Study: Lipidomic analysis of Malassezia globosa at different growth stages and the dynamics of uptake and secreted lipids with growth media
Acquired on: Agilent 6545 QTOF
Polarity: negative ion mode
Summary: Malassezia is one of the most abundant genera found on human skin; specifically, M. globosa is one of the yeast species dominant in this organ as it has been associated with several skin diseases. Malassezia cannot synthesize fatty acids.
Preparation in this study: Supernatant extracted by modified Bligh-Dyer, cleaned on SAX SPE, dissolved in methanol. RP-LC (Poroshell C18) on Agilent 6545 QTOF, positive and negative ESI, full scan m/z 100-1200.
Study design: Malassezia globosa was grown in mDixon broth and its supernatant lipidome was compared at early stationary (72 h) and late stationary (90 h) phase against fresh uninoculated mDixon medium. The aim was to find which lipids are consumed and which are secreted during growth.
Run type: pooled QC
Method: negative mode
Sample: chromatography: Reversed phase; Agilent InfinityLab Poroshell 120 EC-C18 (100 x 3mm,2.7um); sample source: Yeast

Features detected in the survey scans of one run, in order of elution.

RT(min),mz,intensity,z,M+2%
27.45,177.017,2.6e3,-,-
27.46,223.025,1.3e3,-,-
27.48,182.988,1.5e3,-,-
27.48,151.001,1.3e3,-,-
27.49,249.021,1.7e3,-,-
27.49,190.019,1.1e3,-,-
27.50,174.024,1.1e3,-,-
27.50,223.028,1.2e3,-,-
27.52,221.024,2.5e3,-,-
27.53,219.030,1.7e3,-,-
27.54,955.971,1.5e3,-,-
27.54,107.013,1.3e3,-,-
27.56,223.024,1.3e3,-,-
27.59,181.009,1.1e3,-,-
27.59,179.013,2.3e3,-,-
27.61,176.020,3.0e3,-,-
27.62,150.004,1.1e3,-,-
27.63,220.027,2.0e3,-,-
27.63,223.021,1.4e3,-,-
27.64,161.004,2.9e3,-,-
27.69,223.024,1.3e3,-,-
27.70,129.021,1.1e3,-,-
27.72,223.020,1.7e3,-,-
27.74,132.021,1.0e3,-,-
27.76,127.897,1.0e3,-,-
27.80,223.024,1.4e3,-,-
27.81,155.874,1.5e3,-,-
27.84,225.796,1.5e3,-,-
27.88,223.022,2.0e3,-,-
27.89,182.921,1.1e3,-,-
27.94,264.036,1.1e3,-,-
28.03,178.016,2.0e3,-,-
28.05,284.269,1.2e3,-,-
28.07,206.013,1.2e3,-,-
28.09,204.017,1.3e3,-,-
28.12,219.031,1.0e3,-,-
28.13,223.021,1.5e3,-,-
28.14,165.042,1.2e3,-,-
28.14,151.021,1.2e3,-,-
28.15,148.008,1.1e3,-,-
28.15,239.059,1.1e3,-,-
28.15,134.877,1.1e3,-,-
28.16,232.763,1.1e3,-,-
28.21,1057.863,1.0e3,-,-
28.22,152.019,1.5e3,-,-
28.23,104.997,2.0e3,-,-
28.23,157.872,1.5e3,-,-
28.23,108.012,1.2e3,-,-
28.24,119.026,1.0e3,-,-
28.26,134.877,1.0e3,-,-
28.28,180.923,1.1e3,-,-
28.28,221.800,2.1e3,-,-
28.29,155.011,2.1e3,-,-
28.30,222.023,1.9e3,-,-
28.31,171.831,2.0e3,-,-
28.36,157.007,1.1e3,-,-
28.39,223.798,2.6e3,-,-
28.39,182.988,1.6e3,-,-
28.39,199.018,1.1e3,-,-
28.39,132.879,1.0e3,-,-
28.39,180.013,1.1e3,-,-
28.40,224.020,1.1e3,-,-
28.40,104.997,1.8e3,-,-
28.44,154.015,1.7e3,-,-
28.49,109.009,1.5e3,-,-
28.49,107.025,1.3e3,-,-
28.51,108.012,1.1e3,-,-
28.54,116.026,1.4e3,-,-
28.55,181.010,1.5e3,-,-
28.60,155.874,1.4e3,-,-
28.61,111.004,1.7e3,-,-
28.62,104.997,1.9e3,-,-
28.62,106.041,1.1e3,-,-
28.70,153.016,2.5e3,-,-
28.70,109.009,1.7e3,-,-
28.70,205.013,1.2e3,-,-
28.71,197.023,1.2e3,-,-
28.73,232.764,1.2e3,-,-
28.74,146.962,1.4e3,-,-
28.79,127.897,1.1e3,-,-
28.79,106.041,1.1e3,-,-
28.82,1036.996,1.2e3,-,-
28.84,108.012,1.2e3,-,-
28.85,220.028,1.4e3,-,-
28.85,180.924,1.0e3,-,-
28.86,198.021,1.0e3,-,-
28.93,175.023,1.1e3,-,-
28.93,180.923,1.1e3,-,-
28.94,174.828,1.4e3,-,-
28.95,225.015,1.2e3,-,-
28.95,152.019,1.5e3,-,-
28.99,107.025,1.3e3,-,-
29.00,225.016,1.1e3,-,-
29.01,138.860,1.0e3,-,-
29.05,134.877,1.0e3,-,-
29.06,176.020,1.8e3,-,-
29.06,203.017,1.1e3,-,-
29.07,955.971,1.6e3,-,-
29.08,104.001,1.0e3,-,-
29.08,132.879,1.0e3,-,-
29.11,111.004,1.4e3,-,-
29.14,172.831,2.1e3,-,-
29.15,223.020,1.6e3,-,-
29.18,174.956,1.8e3,-,-
29.18,207.010,1.1e3,-,-
29.21,134.877,1.1e3,-,-
29.28,131.015,2.5e3,-,-
29.28,221.800,1.8e3,-,-
29.32,203.016,1.1e3,-,-
29.33,158.012,1.7e3,-,-
29.36,119.025,1.3e3,-,-
29.37,177.017,2.3e3,-,-
29.37,116.025,1.3e3,-,-
29.40,138.860,1.3e3,-,-
29.41,284.269,1.2e3,-,-
29.42,157.872,1.3e3,-,-
29.44,206.013,1.2e3,-,-
29.45,104.997,1.7e3,-,-
29.45,203.017,1.2e3,-,-
29.46,130.017,1.9e3,-,-
29.48,161.004,1.2e3,-,-
29.48,114.936,1.1e3,-,-
29.50,180.923,1.3e3,-,-
29.52,207.009,1.2e3,-,-
29.52,221.025,1.0e3,-,-
29.56,205.014,1.5e3,-,-
29.56,204.017,1.2e3,-,-
29.60,114.936,1.2e3,-,-
29.62,220.028,1.2e3,-,-
29.67,223.021,1.2e3,-,-
29.73,182.989,1.6e3,-,-
29.74,109.009,1.3e3,-,-
29.78,969.007,1.1e3,-,-
29.80,221.800,1.9e3,-,-
29.82,114.936,1.2e3,-,-
29.86,223.018,1.2e3,-,-
29.89,160.009,1.4e3,-,-
29.89,180.923,1.3e3,-,-
29.90,203.016,1.1e3,-,-
29.92,157.871,1.3e3,-,-
29.97,168.836,1.7e3,-,-
30.00,171.831,1.8e3,-,-
30.02,223.020,1.1e3,-,-
30.04,149.005,1.1e3,-,-
30.06,155.874,1.6e3,-,-
30.07,204.016,1.2e3,-,-
30.07,222.023,1.2e3,-,-
30.08,104.997,1.4e3,-,-
30.08,264.967,1.0e3,-,-
30.08,161.004,1.2e3,-,-
30.09,219.030,1.0e3,-,-
30.12,152.019,1.1e3,-,-
30.13,146.962,1.1e3,-,-
30.17,205.014,1.6e3,-,-
30.19,132.879,1.1e3,-,-
30.21,174.956,1.1e3,-,-
30.22,203.016,1.2e3,-,-
30.23,221.025,1.4e3,-,-
30.30,175.023,1.2e3,-,-
30.30,176.020,1.8e3,-,-
30.32,339.201,1.2e3,-,-
30.34,107.025,1.8e3,-,-
30.38,339.328,1.1e3,-,-
30.39,221.024,1.3e3,-,-
30.39,116.026,1.3e3,-,-
30.42,153.016,1.3e3,-,-
30.43,138.860,1.3e3,-,-
30.46,132.021,1.1e3,-,-
30.50,174.828,1.0e3,-,-
30.53,130.018,2.0e3,-,-
30.54,222.024,1.1e3,-,-
30.55,221.024,1.2e3,-,-
30.57,135.005,1.8e3,-,-
30.58,203.018,1.4e3,-,-
30.64,130.996,1.2e3,-,-
30.65,339.328,1.0e3,-,-
30.70,346.869,1.0e3,-,-
30.73,104.997,1.1e3,-,-
30.76,109.041,2.1e3,-,-
30.83,178.019,1.1e3,-,-
30.83,205.014,1.9e3,-,-
30.87,163.908,1.2e3,-,-
